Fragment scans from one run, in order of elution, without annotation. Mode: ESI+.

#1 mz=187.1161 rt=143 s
|m/z|rel. int.|
|:-:|:-:|
|95.0845|13|
|109.0609|11|
|123.0806|100|
|125.0972|13|
|141.0906|22|
|142.0950|14|
|151.0739|39|
|153.0988|9|
|163.9411|8|
|169.0845|24|

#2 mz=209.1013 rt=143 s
|m/z|rel. int.|
|:-:|:-:|
|107.0844|29|
|119.0862|38|
|123.0790|62|
|149.0617|100|
|149.0960|100|
|151.1106|30|
|161.0941|29|
|165.1347|35|
|207.1019|47|
|207.1368|78|

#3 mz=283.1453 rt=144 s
|m/z|rel. int.|
|:-:|:-:|
|123.0399|16|
|167.0702|15|
|209.0836|15|
|209.1204|19|
|220.0999|15|
|244.1117|16|
|249.1441|25|
|250.0588|15|
|265.1421|38|
|281.1356|100|

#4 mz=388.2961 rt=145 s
|m/z|rel. int.|
|:-:|:-:|
|123.0806|9|
|133.0861|41|
|147.1167|9|
|177.1120|31|
|207.1369|12|
|209.1549|14|
|220.1264|9|
|221.1382|12|
|371.2293|100|
|372.2306|27|

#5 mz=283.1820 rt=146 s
|m/z|rel. int.|
|:-:|:-:|
|145.1003|16|
|166.0941|16|
|195.0806|17|
|209.1149|27|
|229.1231|18|
|262.1193|17|
|265.1417|100|
|265.2509|17|
|281.1035|20|
|281.1362|65|

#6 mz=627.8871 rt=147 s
|m/z|rel. int.|
|:-:|:-:|
|221.0819|18|
|229.1163|19|
|283.1514|100|
|284.1519|38|
|337.1042|17|
|365.1424|44|
|366.1429|21|
|411.7007|18|
|579.2904|17|
|580.2929|17|

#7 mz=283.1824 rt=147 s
|m/z|rel. int.|
|:-:|:-:|
|106.0398|26|
|131.0889|29|
|181.0764|35|
|247.1319|42|
|251.0865|44|
|253.9881|27|
|265.1409|66|
|266.1440|27|
|281.0962|44|
|281.1344|100|

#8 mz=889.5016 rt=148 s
|m/z|rel. int.|
|:-:|:-:|
|173.1367|11|
|187.1120|16|
|193.0900|13|
|199.1150|11|
|217.1145|12|
|247.1333|23|
|265.1446|100|
|266.1437|14|
|283.1559|20|
|445.2054|24|

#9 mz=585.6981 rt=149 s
|m/z|rel. int.|
|:-:|:-:|
|181.0489|63|
|186.1249|100|
|199.0690|63|
|221.0771|58|
|241.1392|85|
|283.1493|68|
|325.1366|75|
|337.1034|88|
|397.0919|71|
|418.2433|62|

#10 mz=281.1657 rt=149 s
|m/z|rel. int.|
|:-:|:-:|
|105.0716|50|
|121.0600|48|
|123.0443|39|
|163.0793|45|
|180.0906|45|
|194.0712|40|
|219.0921|45|
|241.0737|42|
|265.1432|100|
|279.1219|94|

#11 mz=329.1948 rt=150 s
|m/z|rel. int.|
|:-:|:-:|
|105.0342|17|
|107.0482|100|
|144.0569|14|
|145.0654|15|
|149.0594|52|
|149.0963|27|
|173.0581|21|
|215.1102|15|
|233.0824|26|
|250.0733|20|

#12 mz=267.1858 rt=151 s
|m/z|rel. int.|
|:-:|:-:|
|103.0536|44|
|128.0632|41|
|141.0576|50|
|157.1000|44|
|165.0886|36|
|169.0874|36|
|173.0922|42|
|193.0643|95|
|209.1133|58|
|265.1447|100|

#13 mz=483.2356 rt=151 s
|m/z|rel. int.|
|:-:|:-:|
|137.0575|100|
|201.0121|63|
|219.1481|56|
|276.1829|56|
|283.1526|83|
|315.1278|56|
|316.1263|65|
|337.1067|67|
|374.0917|59|
|480.1722|56|

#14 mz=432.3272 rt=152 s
|m/z|rel. int.|
|:-:|:-:|
|133.0849|45|
|177.1116|14|
|221.1395|13|
|255.1206|6|
|265.1654|7|
|367.1487|7|
|371.2272|8|
|415.2525|100|
|416.2558|26|
|417.2586|9|

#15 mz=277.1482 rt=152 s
|m/z|rel. int.|
|:-:|:-:|
|103.0546|20|
|112.0875|8|
|120.0807|100|
|121.0825|19|
|166.0848|71|
|195.1305|10|
|207.1353|10|
|223.1291|14|
|231.1119|80|
|275.1660|9|

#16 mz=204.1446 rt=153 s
|m/z|rel. int.|
|:-:|:-:|
|132.1031|11|
|143.1066|17|
|144.1081|5|
|150.0611|4|
|153.0545|5|
|158.1169|100|
|159.1186|13|
|184.0394|4|
|185.0948|5|
|202.1820|6|

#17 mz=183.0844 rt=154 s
|m/z|rel. int.|
|:-:|:-:|
|95.0486|30|
|97.9694|7|
|123.0443|100|
|125.0232|13|
|140.0454|38|
|141.9587|10|
|155.0715|36|
|156.0738|12|
|165.0872|6|
|181.0570|7|

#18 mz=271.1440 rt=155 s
|m/z|rel. int.|
|:-:|:-:|
|109.0998|28|
|152.0590|39|
|166.0761|28|
|168.0523|35|
|169.1236|32|
|195.1362|33|
|202.1113|30|
|211.0747|61|
|229.2331|32|
|247.0252|100|

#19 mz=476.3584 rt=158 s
|m/z|rel. int.|
|:-:|:-:|
|133.0855|35|
|139.0410|12|
|177.1127|42|
|221.1339|20|
|265.1393|12|
|267.1568|12|
|371.2157|17|
|415.2506|20|
|459.2818|100|
|460.2835|50|

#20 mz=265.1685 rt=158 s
|m/z|rel. int.|
|:-:|:-:|
|115.0522|25|
|128.0591|15|
|141.0681|16|
|205.0846|32|
|207.0988|58|
|208.1017|20|
|219.1019|18|
|221.1532|17|
|249.1126|100|
|250.1138|16|

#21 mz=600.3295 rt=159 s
|m/z|rel. int.|
|:-:|:-:|
|159.0800|6|
|161.0567|4|
|187.0750|8|
|189.0892|5|
|249.1123|100|
|250.1159|14|
|251.1288|4|
|267.1224|44|
|365.1331|4|

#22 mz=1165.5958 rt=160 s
|m/z|rel. int.|
|:-:|:-:|
|249.1123|100|
|250.1151|27|
|251.1226|4|
|267.1229|78|
|268.1244|13|
|421.1821|5|

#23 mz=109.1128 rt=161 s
|m/z|rel. int.|
|:-:|:-:|
|84.8906|92|
|105.0668|88|
|107.0515|85|
|107.0869|100|

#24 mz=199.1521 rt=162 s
|m/z|rel. int.|
|:-:|:-:|
|109.0997|43|
|121.1041|45|
|123.0111|43|
|123.0772|43|
|139.0527|51|
|153.0875|43|
|155.0705|47|
|180.1118|53|
|183.1018|100|
|197.1243|94|

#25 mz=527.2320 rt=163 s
|m/z|rel. int.|
|:-:|:-:|
|181.0493|100|
|182.0504|13|
|185.0813|28|
|199.0528|16|
|219.1017|20|
|283.1474|12|
|337.0998|16|
|344.1061|15|
|365.1388|21|
|525.2892|81|

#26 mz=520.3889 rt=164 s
|m/z|rel. int.|
|:-:|:-:|
|133.0858|25|
|177.1108|23|
|221.1405|14|
|281.1374|16|
|283.1648|11|
|309.1868|15|
|397.2508|11|
|415.2604|12|
|503.3058|100|
|504.3074|24|

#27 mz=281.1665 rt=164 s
|m/z|rel. int.|
|:-:|:-:|
|105.0328|52|
|139.0363|100|
|149.0641|43|
|165.0867|82|
|201.1247|48|
|206.0550|45|
|245.1499|51|
|247.1431|55|
|263.1257|60|
|265.1400|86|

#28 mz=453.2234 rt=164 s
|m/z|rel. int.|
|:-:|:-:|
|127.0414|11|
|140.0451|13|
|153.0569|19|
|155.0695|18|
|181.0478|100|
|199.0617|11|
|209.0815|18|
|227.0894|38|
|301.1105|11|
|343.0974|31|

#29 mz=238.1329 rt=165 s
|m/z|rel. int.|
|:-:|:-:|
|103.0532|19|
|105.0333|12|
|120.0809|100|
|121.0850|23|
|151.1174|10|
|163.0780|11|
|166.0838|17|
|192.1023|81|
|193.1035|18|
|219.1006|24|

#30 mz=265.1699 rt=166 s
|m/z|rel. int.|
|:-:|:-:|
|119.0869|77|
|129.0536|82|
|133.1019|86|
|146.0741|61|
|189.0880|100|
|193.0847|72|
|205.1209|88|
|216.0536|54|
|247.1297|67|
|249.1136|79|

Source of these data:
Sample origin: Homo sapiens
Instrument: maXis
Preparation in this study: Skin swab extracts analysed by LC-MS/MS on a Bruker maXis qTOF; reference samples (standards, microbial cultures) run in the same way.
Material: skin swab
Project: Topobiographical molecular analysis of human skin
